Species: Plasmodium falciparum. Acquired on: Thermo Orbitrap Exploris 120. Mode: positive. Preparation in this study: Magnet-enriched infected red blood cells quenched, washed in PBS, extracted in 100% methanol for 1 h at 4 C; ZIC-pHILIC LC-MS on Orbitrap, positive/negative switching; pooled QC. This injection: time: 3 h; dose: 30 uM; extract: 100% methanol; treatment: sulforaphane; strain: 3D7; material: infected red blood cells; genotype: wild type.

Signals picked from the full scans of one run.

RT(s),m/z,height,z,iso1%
601,300.159,2.2e5,-,-
602,538.218,1.1e6,1,22
602,340.246,6.9e5,2,39
602,303.166,4.8e5,-,-
602,684.483,2.9e5,-,-
603,165.055,1.1e6,-,-
603,203.103,7.9e5,-,-
603,378.151,6.1e5,-,-
603,703.500,4.8e5,-,-
603,633.180,3.2e5,-,-
603,846.384,2.9e5,-,-
603,86.071,2.6e5,-,-
604,489.267,2.1e6,1,21
604,144.102,6.1e5,-,-
604,423.209,3.3e5,-,-
604,212.107,2.9e5,-,-
605,340.273,7.1e5,-,-
605,227.183,3.7e5,-,-
605,161.092,3.3e5,-,-
605,265.085,2.3e5,-,-
606,171.113,2.3e6,-,-
606,797.251,8.3e5,1,50
606,395.215,7.8e5,1,19
606,666.133,3.2e5,-,-
606,103.123,3.2e5,-,-
606,307.212,3.2e5,-,-
606,375.199,2.4e5,-,-
606,300.195,2.4e5,-,-
607,250.051,8.9e5,-,-
607,136.076,7.4e5,-,-
607,400.133,3.2e5,-,-
607,360.140,3.1e5,-,-
607,259.165,2.3e5,-,-
607,782.226,2.2e5,-,-
608,330.073,6.2e5,-,-
608,270.120,4.1e5,-,-
608,760.645,3.4e5,-,-
608,340.748,2.8e5,-,-
608,274.187,2.8e5,-,-
608,168.049,2.8e5,-,-
608,165.055,1.4e6,-,-
608,617.220,3.5e5,-,-
608,684.683,2.8e5,-,-
609,406.132,6.5e5,-,-
609,274.092,6.3e5,-,-
609,781.223,4.9e5,-,-
609,428.276,4.5e5,-,-
609,175.108,3.5e5,-,-
609,188.035,3.5e5,-,-
609,314.085,2.6e5,-,-
609,429.208,2.4e5,-,-
610,290.135,4.0e5,-,-
610,235.634,2.8e5,-,-
610,760.221,2.6e5,-,-
611,457.269,7.2e5,-,-
611,470.261,2.7e5,-,-
611,175.119,2.6e5,-,-
611,566.428,2.5e5,-,-
612,212.088,7.9e5,-,-
612,384.150,4.7e5,-,-
613,536.266,4.4e5,-,-
613,393.169,3.7e5,-,-
614,377.141,1.0e6,-,-
614,430.722,7.7e5,2,62
614,632.289,3.3e5,-,-
614,340.277,3.2e5,-,-
614,518.246,2.9e5,-,-
615,538.163,3.2e5,-,-
615,419.295,2.5e5,-,-
617,637.136,6.0e5,-,-
617,775.605,4.0e5,-,-
617,313.114,3.8e5,-,-
618,1011.180,8.3e5,-,-
618,143.045,5.6e5,-,-
618,731.606,3.0e5,-,-
618,361.118,3.0e5,-,-
619,353.075,7.3e5,-,-
619,133.133,6.7e5,-,-
619,426.048,4.6e5,-,-
619,84.510,4.5e5,-,-
619,247.129,4.2e5,-,-
619,684.482,4.0e5,-,-
619,162.076,3.1e5,-,-
619,238.099,2.9e5,-,-
619,349.067,2.7e5,-,-
619,332.147,2.2e5,-,-
620,75.613,1.4e6,-,-
620,762.595,1.2e6,1,49
620,360.224,1.1e6,1,21
620,413.289,1.1e6,-,-
620,703.575,8.7e5,1,43
620,759.573,8.5e5,-,-
620,291.499,6.5e5,-,-
620,679.550,5.1e5,-,-
620,136.062,4.6e5,-,-
620,686.347,3.6e5,-,-
620,748.585,3.1e5,-,-
620,174.128,2.5e5,-,-
620,809.589,2.4e5,-,-
620,189.123,2.3e5,-,-
621,787.605,9.6e5,-,-
621,231.097,5.7e5,-,-
621,684.583,4.1e5,-,-
621,1012.183,3.4e5,-,-
621,812.672,2.6e5,-,-
622,74.096,1.4e6,-,-
622,345.078,9.8e5,-,-
622,149.128,8.8e5,-,-
622,194.085,8.0e5,-,-
622,129.102,7.2e5,-,-
622,841.716,2.6e5,-,-
622,526.874,2.3e5,-,-
622,454.368,2.2e5,-,-
623,198.124,2.3e6,-,-
623,239.139,2.2e6,1,14
623,437.247,1.8e6,-,-
623,428.037,1.6e6,-,-
623,214.099,1.4e6,-,-
623,276.196,1.3e6,-,-
623,735.573,1.3e6,1,24
623,73.903,1.1e6,-,-
623,996.173,9.2e5,-,-
623,524.058,9.1e5,-,-
623,668.110,5.4e5,2,85
623,1007.665,5.0e5,-,-
623,242.629,4.6e5,-,-
623,343.296,4.4e5,-,-
623,465.208,4.1e5,-,-
623,760.424,3.1e5,-,-
623,687.102,2.8e5,-,-
623,277.229,2.3e5,-,-
623,329.005,2.3e5,-,-
623,811.604,2.2e5,-,-
624,335.064,3.3e5,-,-
624,808.585,3.1e5,-,-
624,291.834,3.0e5,-,-
624,801.685,2.9e5,-,-
624,1014.646,2.4e5,2,81
624,783.573,2.4e5,-,-
626,995.671,1.0e6,1,49
626,1006.662,9.4e5,2,81
626,73.903,9.1e5,-,-
626,664.079,5.4e5,-,-
626,213.092,3.6e5,-,-
626,675.101,3.5e5,-,-
626,811.669,3.5e5,-,-
626,149.023,2.3e5,-,-
627,212.088,1.3e6,-,-
627,333.565,1.3e6,-,-
627,213.095,1.2e6,-,-
627,726.576,4.1e5,-,-
627,701.339,2.9e5,-,-
627,684.682,2.6e5,-,-
627,812.616,2.5e5,-,-
628,212.090,1.3e6,-,-
628,212.102,1.3e6,-,-
628,277.199,3.2e5,-,-
628,780.651,3.0e5,2,56
628,664.069,2.9e5,-,-
628,769.661,2.5e5,-,-
629,266.142,1.2e6,2,20
629,875.204,1.2e6,1,38
629,760.758,4.3e5,-,-
629,724.083,4.2e5,-,-
629,212.106,3.4e5,-,-
629,234.097,2.7e5,-,-
629,185.128,2.4e5,-,-
630,423.183,1.5e6,1,20
630,381.146,1.1e6,-,-
630,248.035,3.4e5,-,-
630,375.199,2.8e5,-,-
630,212.108,2.7e5,-,-
631,686.099,1.2e6,-,-
631,250.047,8.0e5,-,-
631,340.246,6.0e5,2,54
631,382.201,2.8e5,-,-
631,319.272,2.6e5,-,-
631,412.797,2.5e5,-,-
631,531.277,2.3e5,-,-
631,911.163,2.2e5,-,-
632,437.749,4.8e5,-,-
632,227.168,3.7e5,-,-
632,442.186,2.3e5,-,-
632,242.115,2.3e5,-,-
633,233.113,2.0e6,-,-
633,432.220,1.8e6,1,25
633,247.140,1.7e6,-,-
633,444.201,1.0e6,1,21
633,491.254,6.9e5,-,-
633,342.166,6.1e5,-,-
633,323.164,5.4e5,2,44
633,586.312,4.8e5,-,-
633,698.255,4.2e5,-,-
633,710.310,3.0e5,-,-
634,112.050,5.1e5,-,-
634,475.873,3.3e5,-,-
634,362.077,2.4e5,-,-
635,432.155,2.9e5,-,-
635,301.179,2.7e5,-,-
635,425.207,2.3e5,-,-
